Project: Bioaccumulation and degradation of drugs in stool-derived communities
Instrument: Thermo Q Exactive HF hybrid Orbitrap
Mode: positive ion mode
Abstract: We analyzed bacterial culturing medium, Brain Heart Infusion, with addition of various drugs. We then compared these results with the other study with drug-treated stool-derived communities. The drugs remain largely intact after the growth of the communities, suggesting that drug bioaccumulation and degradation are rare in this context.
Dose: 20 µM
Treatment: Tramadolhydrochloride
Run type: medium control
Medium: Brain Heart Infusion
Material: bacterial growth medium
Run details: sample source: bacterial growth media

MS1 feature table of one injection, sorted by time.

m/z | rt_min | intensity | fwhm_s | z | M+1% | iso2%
230.1176 | 0.42 | 1.7e6 | 2 | - | - | -
274.2742 | 0.42 | 1.6e6 | 1 | - | - | -
166.1227 | 0.42 | 1.6e6 | 2 | - | - | -
209.1286 | 0.42 | 1.6e6 | 8 | - | - | -
196.0970 | 0.42 | 1.5e6 | 7 | - | - | -
166.0975 | 0.42 | 1.5e6 | 3 | - | - | -
130.1591 | 0.42 | 1.4e6 | 1 | - | - | -
195.1493 | 0.42 | 1.4e6 | 2 | - | - | -
168.1020 | 0.42 | 1.4e6 | 7 | - | - | -
219.1129 | 0.42 | 1.4e6 | 2 | - | - | -
110.5221 | 0.42 | 1.4e6 | 6 | - | - | -
140.0707 | 0.42 | 1.3e6 | 3 | - | - | -
253.1547 | 0.42 | 1.3e6 | 2 | - | - | -
418.2336 | 0.42 | 1.2e6 | 2 | - | - | -
152.1070 | 0.42 | 1.2e6 | 2 | - | - | -
215.1180 | 0.42 | 1.2e6 | 2 | - | - | -
242.2842 | 0.42 | 1.2e6 | 1 | - | - | -
112.0182 | 0.42 | 1.2e6 | 6 | - | - | -
183.1493 | 0.42 | 1.2e6 | 2 | - | - | -
241.0970 | 0.42 | 1.1e6 | 2 | - | - | -
301.1755 | 0.42 | 1.1e6 | 1 | - | - | -
201.1022 | 0.42 | 1.1e6 | 1 | - | - | -
315.1915 | 0.42 | 1.1e6 | 1 | - | - | -
223.1442 | 0.42 | 1.0e6 | 2 | - | - | -
350.1000 | 0.42 | 1.0e6 | 1 | - | - | -
190.0862 | 0.42 | 1.0e6 | 3 | - | - | -
242.1387 | 0.42 | 9.9e5 | 1 | - | - | -
235.0865 | 0.42 | 9.8e5 | 1 | - | - | -
173.0922 | 0.42 | 9.8e5 | 1 | - | - | -
311.0687 | 0.42 | 9.8e5 | 1 | - | - | -
208.0969 | 0.42 | 9.5e5 | 2 | - | - | -
192.1020 | 0.42 | 9.5e5 | 9 | - | - | -
384.2128 | 0.42 | 9.5e5 | 2 | - | - | -
343.2230 | 0.42 | 9.4e5 | 2 | - | - | -
331.2227 | 0.42 | 9.3e5 | 1 | - | - | -
182.0813 | 0.42 | 8.8e5 | 4 | - | - | -
174.0914 | 0.42 | 8.1e5 | 1 | - | - | -
177.1022 | 0.42 | 8.1e5 | 3 | - | - | -
221.1286 | 0.42 | 7.6e5 | 2 | - | - | -
450.3793 | 0.42 | 7.6e5 | 2 | - | - | -
212.1415 | 0.42 | 7.6e5 | 2 | - | - | -
224.1281 | 0.42 | 7.6e5 | 2 | - | - | -
308.1970 | 0.42 | 7.3e5 | 2 | - | - | -
200.1071 | 0.42 | 7.2e5 | 1 | - | - | -
186.0915 | 0.42 | 7.2e5 | 2 | - | - | -
148.0605 | 0.42 | 7.1e5 | 6 | - | - | -
97.0652 | 0.42 | 7.0e5 | 2 | - | - | -
176.0707 | 0.42 | 6.3e5 | 2 | - | - | -
208.1333 | 0.42 | 6.1e5 | 1 | - | - | -
205.0972 | 0.42 | 6.0e5 | 3 | - | - | -
169.1335 | 0.42 | 6.0e5 | 2 | - | - | -
179.0816 | 0.42 | 5.9e5 | 2 | - | - | -
109.5218 | 0.42 | 5.9e5 | 2 | - | - | -
261.1236 | 0.42 | 5.7e5 | 2 | - | - | -
154.1227 | 0.42 | 5.6e5 | 2 | - | - | -
141.0659 | 0.42 | 5.6e5 | 2 | - | - | -
194.0813 | 0.42 | 5.6e5 | 2 | - | - | -
248.1394 | 0.42 | 5.5e5 | 1 | - | - | -
246.1127 | 0.42 | 5.5e5 | 1 | - | - | -
203.1179 | 0.42 | 5.4e5 | 2 | - | - | -
206.0812 | 0.42 | 5.4e5 | 3 | - | - | -
235.1077 | 0.42 | 5.3e5 | 2 | - | - | -
172.1333 | 0.42 | 4.9e5 | 2 | - | - | -
142.1227 | 0.42 | 4.8e5 | 8 | - | - | -
218.1022 | 0.42 | 4.7e5 | 3 | - | - | -
196.0481 | 0.42 | 4.5e5 | 3 | - | - | -
168.1383 | 0.42 | 4.5e5 | 1 | - | - | -
223.1078 | 0.42 | 4.2e5 | 2 | - | - | -
161.0710 | 0.42 | 4.2e5 | 3 | - | - | -
128.1072 | 0.42 | 4.1e5 | 8 | - | - | -
217.0973 | 0.42 | 3.5e5 | 4 | - | - | -
305.8994 | 0.43 | 4.7e6 | 2 | - | - | -
231.1125 | 0.43 | 3.7e6 | 2 | 1 | 18 | -
200.9958 | 0.43 | 3.1e6 | 12 | - | - | -
210.1126 | 0.43 | 3.0e6 | 5 | 1 | 19 | -
356.2545 | 0.43 | 2.7e6 | 2 | - | - | -
453.3073 | 0.43 | 2.6e6 | 1 | - | - | -
179.1180 | 0.43 | 2.0e6 | 3 | - | - | -
317.2074 | 0.43 | 2.0e6 | 2 | - | - | -
178.0863 | 0.43 | 1.9e6 | 2 | - | - | -
359.8188 | 0.43 | 1.7e6 | 1 | - | - | -
285.8934 | 0.43 | 1.5e6 | 1 | - | - | -
196.1334 | 0.43 | 1.5e6 | 3 | - | - | -
342.1814 | 0.43 | 1.5e6 | 1 | 1 | 29 | -
301.2123 | 0.43 | 1.4e6 | 1 | - | - | -
354.2386 | 0.43 | 1.4e6 | 2 | - | - | -
433.8192 | 0.43 | 1.4e6 | 1 | - | - | -
219.1745 | 0.43 | 1.2e6 | 2 | - | - | -
136.0758 | 0.43 | 1.1e6 | 4 | - | - | -
122.0602 | 0.43 | 9.7e5 | 3 | - | - | -
246.8624 | 0.43 | 9.4e5 | 1 | - | - | -
340.2232 | 0.43 | 9.4e5 | 2 | - | - | -
89.0601 | 0.43 | 9.1e5 | 3 | - | - | -
271.2018 | 0.43 | 9.1e5 | 1 | - | - | -
247.1440 | 0.43 | 8.9e5 | 2 | - | - | -
83.0608 | 0.43 | 8.6e5 | 3 | - | - | -
237.1234 | 0.43 | 8.3e5 | 2 | - | - | -
160.0969 | 0.43 | 7.8e5 | 1 | - | - | -
257.1286 | 0.43 | 7.4e5 | 1 | - | - | -
252.1708 | 0.43 | 7.3e5 | 2 | - | - | -
361.0847 | 0.43 | 7.1e5 | 1 | - | - | -
327.9185 | 0.43 | 7.0e5 | 3 | - | - | -
189.1023 | 0.43 | 6.9e5 | 3 | - | - | -
175.0866 | 0.43 | 6.5e5 | 3 | - | - | -
343.0582 | 0.43 | 5.9e5 | 2 | - | - | -
216.1020 | 0.43 | 5.7e5 | 2 | - | - | -
233.1285 | 0.43 | 5.0e5 | 4 | - | - | -
286.8923 | 0.43 | 4.8e5 | 2 | - | - | -
283.1651 | 0.43 | 4.8e5 | 3 | - | - | -
234.1127 | 0.43 | 4.8e5 | 2 | - | - | -
234.1600 | 0.43 | 4.0e5 | 3 | - | - | -
124.0395 | 0.43 | 3.8e5 | 7 | - | - | -
190.0710 | 0.43 | 3.8e5 | 2 | - | - | -
252.1230 | 0.43 | 3.6e5 | 2 | - | - | -
170.0636 | 0.43 | 3.5e5 | 4 | - | - | -
386.0801 | 0.44 | 2.7e6 | 3 | 1 | 22 | -
158.0813 | 0.44 | 1.7e6 | 8 | - | - | -
120.0810 | 0.44 | 1.5e6 | 10 | - | - | -
379.1064 | 0.44 | 1.1e6 | 4 | - | - | -
146.0812 | 0.44 | 1.1e6 | 2 | - | - | -
61.2815 | 0.44 | 9.7e5 | 2 | - | - | -
88.0761 | 0.44 | 8.9e5 | 5 | - | - | -
170.0812 | 0.44 | 7.5e5 | 7 | - | - | -
169.0608 | 0.44 | 7.5e5 | 2 | - | - | -
61.2825 | 0.44 | 6.8e5 | 1 | - | - | -
307.8998 | 0.44 | 6.4e5 | 3 | - | - | -
427.1066 | 0.44 | 6.2e5 | 3 | - | - | -
326.0469 | 0.44 | 5.4e5 | 3 | - | - | -
246.1258 | 0.44 | 5.3e5 | 2 | - | - | -
130.0653 | 0.44 | 4.7e5 | 3 | - | - | -
114.0916 | 0.44 | 4.6e6 | 2 | - | - | -
183.1129 | 0.44 | 3.9e6 | 7 | 1 | 15 | -
105.0372 | 0.44 | 3.5e6 | 4 | - | - | -
91.0216 | 0.44 | 2.6e6 | 2 | - | - | -
311.1965 | 0.44 | 8.8e5 | 2 | - | - | -
186.1126 | 0.44 | 7.7e5 | 4 | - | - | -
107.0528 | 0.44 | 7.1e5 | 5 | - | - | -
306.1213 | 0.44 | 4.9e5 | 4 | - | - | -
146.0437 | 0.44 | 4.3e5 | 3 | - | - | -
100.1124 | 0.44 | 4.0e5 | 6 | - | - | -
174.0762 | 0.44 | 4.0e5 | 7 | - | - | -
90.0554 | 0.45 | 3.1e6 | 14 | - | - | -
370.0520 | 0.45 | 2.3e6 | 4 | 1 | 21 | -
124.0759 | 0.45 | 2.1e6 | 3 | - | - | -
133.0761 | 0.45 | 2.0e6 | 2 | - | - | -
108.0810 | 0.45 | 1.8e6 | 2 | - | - | -
192.1131 | 0.45 | 1.0e6 | 3 | - | - | -
160.0758 | 0.45 | 7.8e5 | 4 | - | - | -
215.1391 | 0.45 | 7.6e5 | 5 | - | - | -
358.1761 | 0.45 | 7.1e5 | 3 | - | - | -
126.0551 | 0.45 | 6.3e5 | 6 | - | - | -
127.0868 | 0.45 | 5.9e5 | 4 | - | - | -
187.1077 | 0.45 | 5.8e5 | 1 | - | - | -
155.1179 | 0.45 | 5.3e5 | 3 | - | - | -
163.0867 | 0.45 | 5.3e5 | 4 | - | - | -
106.0502 | 0.45 | 4.8e5 | 7 | - | - | -
354.9321 | 0.45 | 4.3e5 | 12 | - | - | -
335.1600 | 0.45 | 4.2e5 | 2 | - | - | -
515.9825 | 0.45 | 3.8e5 | 2 | - | - | -
226.1550 | 0.45 | 3.5e5 | 3 | - | - | -
86.0969 | 0.45 | 5.0e6 | 11 | - | - | -
122.0966 | 0.45 | 4.5e6 | 4 | - | - | -
220.1445 | 0.45 | 3.1e6 | 4 | 1 | 14 | -
188.0930 | 0.45 | 2.7e6 | 3 | - | - | -
151.0867 | 0.45 | 2.2e6 | 7 | - | - | -
96.0448 | 0.45 | 2.0e6 | 2 | - | - | -
130.0864 | 0.45 | 1.2e6 | 9 | - | - | -
199.1886 | 0.45 | 1.2e6 | 13 | - | - | -
300.1709 | 0.45 | 1.1e6 | 3 | - | - | -
268.0507 | 0.45 | 8.6e5 | 2 | - | - | -
286.1551 | 0.45 | 7.3e5 | 3 | - | - | -
360.0231 | 0.45 | 5.7e5 | 2 | - | - | -
318.8868 | 0.45 | 5.1e5 | 2 | - | - | -
280.1271 | 0.45 | 4.1e5 | 7 | - | - | -
105.9542 | 0.45 | 4.0e5 | 5 | - | - | -
128.0708 | 0.46 | 2.9e6 | 8 | - | - | -
239.9955 | 0.46 | 2.8e6 | 5 | - | - | -
385.9258 | 0.46 | 2.0e6 | 3 | - | - | -
188.0741 | 0.46 | 1.7e6 | 6 | - | - | -
140.1070 | 0.46 | 1.1e6 | 2 | - | - | -
201.9911 | 0.46 | 8.2e5 | 4 | - | - | -
427.0622 | 0.46 | 5.5e5 | 3 | - | - | -
119.0898 | 0.46 | 4.6e5 | 13 | - | - | -
410.1713 | 0.46 | 4.4e5 | 3 | - | - | -
182.1289 | 0.46 | 4.3e5 | 3 | - | - | -
115.0950 | 0.46 | 4.1e5 | 6 | - | - | -
161.1074 | 0.46 | 3.8e5 | 2 | - | - | -
270.0488 | 0.46 | 3.8e5 | 2 | - | - | -
241.9957 | 0.46 | 3.7e5 | 4 | - | - | -
162.0663 | 0.47 | 4.8e6 | 5 | - | - | -
281.0221 | 0.47 | 3.0e6 | 5 | 1 | 11 | 18
326.0799 | 0.47 | 1.9e6 | 6 | - | - | -
233.1034 | 0.47 | 1.7e6 | 6 | - | - | -
120.0446 | 0.47 | 1.4e6 | 5 | - | - | -
143.0897 | 0.47 | 8.9e5 | 7 | - | - | -
198.1241 | 0.47 | 7.6e5 | 7 | - | - | -
147.1129 | 0.47 | 6.6e5 | 3 | - | - | -
147.0917 | 0.47 | 6.0e5 | 2 | - | - | -
172.9564 | 0.47 | 5.0e5 | 6 | - | - | -
384.3475 | 0.47 | 4.8e5 | 6 | - | - | -
167.0897 | 0.47 | 3.8e5 | 11 | - | - | -
663.4537 | 0.47 | 3.6e5 | 2 | - | - | -
325.1254 | 0.47 | 3.5e5 | 3 | - | - | -
257.1431 | 0.47 | 3.7e6 | 10 | - | - | -
255.0765 | 0.47 | 2.9e6 | 2 | - | - | -
201.1235 | 0.47 | 1.5e6 | 3 | - | - | -
194.1290 | 0.47 | 1.2e6 | 7 | - | - | -
317.2072 | 0.47 | 1.1e6 | 3 | - | - | -
150.0584 | 0.47 | 5.3e5 | 13 | - | - | -
158.1541 | 0.47 | 5.0e5 | 6 | - | - | -
74.0606 | 0.47 | 4.9e5 | 9 | - | - | -
338.3418 | 0.47 | 4.4e5 | 6 | - | - | -
367.1063 | 0.47 | 4.1e5 | 5 | - | - | -
315.1916 | 0.48 | 1.1e6 | 3 | - | - | -
228.1232 | 0.48 | 8.9e5 | 4 | - | - | -
276.1233 | 0.48 | 3.5e5 | 2 | - | - | -
354.2389 | 0.49 | 1.5e6 | 2 | 1 | 19 | -
327.1915 | 0.49 | 9.0e5 | 3 | - | - | -
230.1752 | 0.49 | 7.3e5 | 2 | - | - | -
442.9840 | 0.49 | 5.3e5 | 3 | - | - | -
239.0115 | 0.49 | 4.5e5 | 4 | - | - | -
246.1126 | 0.49 | 4.2e5 | 5 | - | - | -
303.1913 | 0.49 | 3.7e5 | 2 | - | - | -
301.1759 | 0.49 | 1.7e6 | 3 | - | - | -
216.1596 | 0.49 | 8.4e5 | 2 | - | - | -
297.0533 | 0.49 | 7.8e5 | 5 | - | - | -
173.9849 | 0.49 | 4.9e5 | 2 | - | - | -
341.2074 | 0.49 | 3.7e5 | 2 | - | - | -
197.0010 | 0.50 | 4.3e6 | 3 | - | - | -
155.9743 | 0.50 | 1.4e6 | 3 | - | - | -
340.2233 | 0.50 | 1.2e6 | 3 | - | - | -
61.0402 | 0.50 | 1.0e6 | 7 | - | - | -
303.0428 | 0.50 | 9.5e5 | 3 | - | - | -
199.0012 | 0.50 | 9.4e5 | 3 | - | - | -
156.0655 | 0.50 | 5.4e5 | 6 | - | - | -
407.9464 | 0.50 | 4.5e5 | 4 | - | - | -
163.0696 | 0.50 | 4.1e5 | 5 | - | - | -
262.1076 | 0.50 | 3.6e5 | 3 | - | - | -
121.0762 | 0.51 | 1.9e6 | 5 | - | - | -
264.1597 | 0.51 | 7.6e5 | 3 | - | - | -
164.0707 | 0.51 | 3.0e6 | 7 | - | - | -
215.0849 | 0.51 | 1.3e6 | 7 | - | - | -
65.0061 | 0.51 | 9.9e5 | 3 | - | - | -
171.1492 | 0.51 | 8.4e5 | 13 | - | - | -
287.1602 | 0.51 | 8.3e5 | 3 | - | - | -
110.5222 | 0.51 | 7.7e5 | 3 | - | - | -
156.1384 | 0.51 | 4.0e5 | 3 | - | - | -
250.1439 | 0.51 | 3.5e5 | 3 | - | - | -
257.1861 | 0.52 | 4.9e6 | 3 | 1 | 13 | -
124.0871 | 0.52 | 3.5e6 | 12 | 1 | 7 | 21
95.0330 | 0.52 | 3.4e6 | 3 | - | - | -
271.2017 | 0.52 | 2.6e6 | 3 | 1 | 17 | -
94.0406 | 0.52 | 2.5e6 | 2 | - | - | -
144.1020 | 0.52 | 2.3e6 | 5 | - | - | -
185.1285 | 0.52 | 2.1e6 | 4 | - | - | -
275.1390 | 0.52 | 1.6e6 | 3 | - | - | -
111.0205 | 0.52 | 1.6e6 | 5 | - | - | -
231.1165 | 0.52 | 1.5e6 | 7 | - | - | -
158.1176 | 0.52 | 1.2e6 | 7 | - | - | -
172.0969 | 0.52 | 1.2e6 | 5 | - | - | -
291.1705 | 0.52 | 1.0e6 | 3 | - | - | -
206.1290 | 0.52 | 8.6e5 | 5 | - | - | -
214.1071 | 0.52 | 8.4e5 | 5 | - | - | -
120.0657 | 0.52 | 7.6e5 | 13 | - | - | -
326.2076 | 0.52 | 7.6e5 | 3 | - | - | -
265.1548 | 0.52 | 6.7e5 | 3 | - | - | -
267.1341 | 0.52 | 6.3e5 | 3 | - | - | -
214.1438 | 0.52 | 6.0e5 | 3 | - | - | -
305.1861 | 0.52 | 5.8e5 | 3 | - | - | -
94.0367 | 0.52 | 4.9e5 | 2 | - | - | -
88.0219 | 0.52 | 4.8e5 | 2 | - | - | -
207.1242 | 0.52 | 4.7e5 | 6 | - | - | -
258.1337 | 0.52 | 4.6e5 | 3 | - | - | -
266.1501 | 0.52 | 4.2e5 | 2 | - | - | -
378.2369 | 0.52 | 3.9e5 | 2 | - | - | -
565.5668 | 0.52 | 3.8e5 | 6 | - | - | -
335.1967 | 0.52 | 3.6e5 | 4 | - | - | -
228.1959 | 0.52 | 3.6e5 | 5 | - | - | -
356.2546 | 0.53 | 3.8e6 | 2 | 1 | 21 | -
188.1282 | 0.53 | 2.8e6 | 2 | - | - | -
116.0708 | 0.53 | 2.2e6 | 12 | - | - | -
236.1282 | 0.53 | 2.1e6 | 3 | 1 | 14 | -
285.1441 | 0.53 | 2.1e6 | 3 | - | - | -
155.0816 | 0.53 | 1.9e6 | 3 | - | - | -
239.1391 | 0.53 | 1.6e6 | 2 | - | - | -
212.0918 | 0.53 | 1.6e6 | 5 | - | - | -
98.0604 | 0.53 | 1.4e6 | 6 | - | - | -
398.2288 | 0.53 | 1.1e6 | 2 | - | - | -
390.2387 | 0.53 | 9.8e5 | 2 | - | - | -
226.1075 | 0.53 | 7.6e5 | 3 | - | - | -
300.1345 | 0.53 | 7.6e5 | 3 | - | - | -
299.1603 | 0.53 | 7.5e5 | 3 | - | - | -
212.1282 | 0.53 | 6.9e5 | 3 | - | - | -
324.1916 | 0.53 | 6.5e5 | 3 | - | - | -
112.0182 | 0.53 | 6.5e5 | 5 | - | - | -
273.1447 | 0.53 | 5.5e5 | 3 | - | - | -
93.0535 | 0.53 | 4.7e5 | 2 | - | - | -
289.1577 | 0.53 | 4.7e5 | 3 | - | - | -
303.0101 | 0.53 | 4.1e5 | 2 | - | - | -
93.0337 | 0.53 | 4.1e5 | 2 | - | - | -
185.0922 | 0.53 | 3.5e5 | 8 | - | - | -
86.0969 | 0.53 | 4.3e6 | 3 | - | - | -
169.0973 | 0.53 | 2.5e6 | 2 | - | - | -
452.1829 | 0.53 | 1.6e6 | 2 | 1 | 27 | -
171.1129 | 0.53 | 8.6e5 | 2 | - | - | -
343.2231 | 0.53 | 7.6e5 | 3 | - | - | -
279.1703 | 0.53 | 6.5e5 | 2 | - | - | -
200.0919 | 0.53 | 5.5e5 | 3 | - | - | -
223.1078 | 0.53 | 5.3e5 | 2 | - | - | -
321.1811 | 0.53 | 4.5e5 | 4 | - | - | -
152.0343 | 0.54 | 2.2e6 | 2 | - | - | -
97.0400 | 0.54 | 2.0e6 | 4 | - | - | -
169.0609 | 0.54 | 2.0e6 | 2 | - | - | -
230.1391 | 0.54 | 1.6e6 | 4 | - | - | -
227.0115 | 0.54 | 1.2e6 | 2 | - | - | -
199.1442 | 0.54 | 1.2e6 | 2 | - | - | -
243.1705 | 0.54 | 1.1e6 | 3 | - | - | -
342.2389 | 0.54 | 1.1e6 | 3 | - | - | -
233.9883 | 0.54 | 8.8e5 | 3 | - | - | -
258.1457 | 0.54 | 8.6e5 | 7 | - | - | -
289.1758 | 0.54 | 8.4e5 | 3 | - | - | -
300.2019 | 0.54 | 7.7e5 | 2 | - | - | -
116.0821 | 0.54 | 7.3e5 | 2 | - | - | -
410.2286 | 0.54 | 6.3e5 | 2 | - | - | -
475.2587 | 0.54 | 6.1e5 | 2 | - | - | -
468.1571 | 0.54 | 5.2e5 | 2 | - | - | -
239.1489 | 0.54 | 5.0e5 | 3 | - | - | -
180.1132 | 0.54 | 4.8e5 | 4 | - | - | -
313.1759 | 0.54 | 4.3e5 | 3 | - | - | -
360.1810 | 0.54 | 4.2e5 | 2 | - | - | -
241.1183 | 0.54 | 4.2e5 | 4 | - | - | -
281.1496 | 0.54 | 3.6e5 | 4 | - | - | -
338.2073 | 0.54 | 3.5e5 | 3 | - | - | -
361.0484 | 0.55 | 4.1e6 | 2 | - | - | -
128.5139 | 0.55 | 4.1e6 | 2 | - | - | -
196.9566 | 0.55 | 2.8e6 | 2 | - | - | -
217.9773 | 0.55 | 2.5e6 | 3 | - | - | -
175.9827 | 0.55 | 2.2e6 | 5 | - | - | -
167.0815 | 0.55 | 1.7e6 | 2 | - | - | -
301.2124 | 0.55 | 1.6e6 | 2 | - | - | -
241.0271 | 0.55 | 8.4e5 | 2 | - | - | -
398.2650 | 0.55 | 7.6e5 | 2 | - | - | -
126.4943 | 0.55 | 5.0e6 | 1 | - | - | -
135.4994 | 0.56 | 2.9e6 | 2 | - | - | -
365.9029 | 0.56 | 2.0e6 | 3 | - | - | -
112.0759 | 0.56 | 1.8e6 | 4 | - | - | -
164.0740 | 0.56 | 1.3e6 | 2 | - | - | -
287.1966 | 0.56 | 4.2e6 | 3 | - | - | -
145.9857 | 0.56 | 3.6e6 | 5 | - | - | -
402.8903 | 0.56 | 3.0e6 | 5 | - | - | -
158.0634 | 0.56 | 2.8e6 | 4 | - | - | -
143.9902 | 0.57 | 1.9e6 | 6 | - | - | -
319.1865 | 0.58 | 2.8e6 | 4 | - | - | -
223.9683 | 0.58 | 1.5e6 | 2 | - | - | -
183.9948 | 0.58 | 2.5e6 | 3 | - | - | -
83.0216 | 0.58 | 1.9e6 | 3 | - | - | -
63.0070 | 0.59 | 2.9e6 | 8 | - | - | -
260.9559 | 0.59 | 2.4e6 | 4 | - | - | -
145.4897 | 0.59 | 1.9e6 | 3 | - | - | -
373.0071 | 0.60 | 3.8e6 | 2 | - | - | -
273.1809 | 0.60 | 2.0e6 | 6 | - | - | -
65.9941 | 0.61 | 3.7e6 | 7 | - | - | -
165.5011 | 0.61 | 3.0e6 | 5 | - | - | -
160.0343 | 0.61 | 4.4e6 | 6 | - | - | -
161.0268 | 0.61 | 2.3e6 | 7 | - | - | -
115.0504 | 0.62 | 2.3e6 | 4 | - | - | -
134.9564 | 0.62 | 2.2e6 | 6 | - | - | -
62.9905 | 0.63 | 3.6e6 | 6 | - | - | -
297.9632 | 0.63 | 1.8e6 | 4 | - | - | -
154.0863 | 0.63 | 3.9e6 | 8 | - | - | -
62.0190 | 0.63 | 3.9e6 | 9 | - | - | -
124.0758 | 0.64 | 4.4e6 | 5 | - | - | -
157.0698 | 0.64 | 3.6e6 | 2 | - | - | -
162.0774 | 0.64 | 3.2e6 | 5 | - | - | -
146.0601 | 0.64 | 2.9e6 | 5 | - | - | -
81.0036 | 0.64 | 2.2e6 | 8 | - | - | -
181.0974 | 0.64 | 1.6e6 | 3 | - | - | -
160.0969 | 0.65 | 2.3e6 | 3 | - | - | -
96.0481 | 0.65 | 1.2e6 | 4 | - | - | -
204.1231 | 0.66 | 3.0e6 | 4 | - | - | -
221.9730 | 0.66 | 2.5e6 | 3 | - | - | -
157.0006 | 0.66 | 1.8e6 | 4 | - | - | -
186.0762 | 0.66 | 1.5e6 | 5 | - | - | -
305.1707 | 0.66 | 3.9e6 | 8 | - | - | -
223.9685 | 0.66 | 1.2e6 | 3 | - | - | -
339.1375 | 0.67 | 2.8e6 | 4 | - | - | -
126.4944 | 0.67 | 1.9e6 | 5 | - | - | -
138.0914 | 0.68 | 3.8e6 | 8 | - | - | -
104.0709 | 0.68 | 1.5e6 | 3 | - | - | -
336.1667 | 0.68 | 9.1e5 | 2 | - | - | -
167.0815 | 0.68 | 4.4e6 | 4 | - | - | -
135.4995 | 0.68 | 2.4e6 | 4 | - | - | -
196.9567 | 0.68 | 2.2e6 | 8 | - | - | -
370.2337 | 0.68 | 1.1e6 | 6 | - | - | -
149.0711 | 0.69 | 3.3e6 | 4 | - | - | -
175.9828 | 0.69 | 2.0e6 | 8 | - | - | -
108.0447 | 0.69 | 1.5e6 | 5 | - | - | -
134.9564 | 0.69 | 9.4e5 | 7 | - | - | -
176.9508 | 0.69 | 8.2e5 | 4 | - | - | -
207.1856 | 0.70 | 2.4e6 | 5 | - | - | -
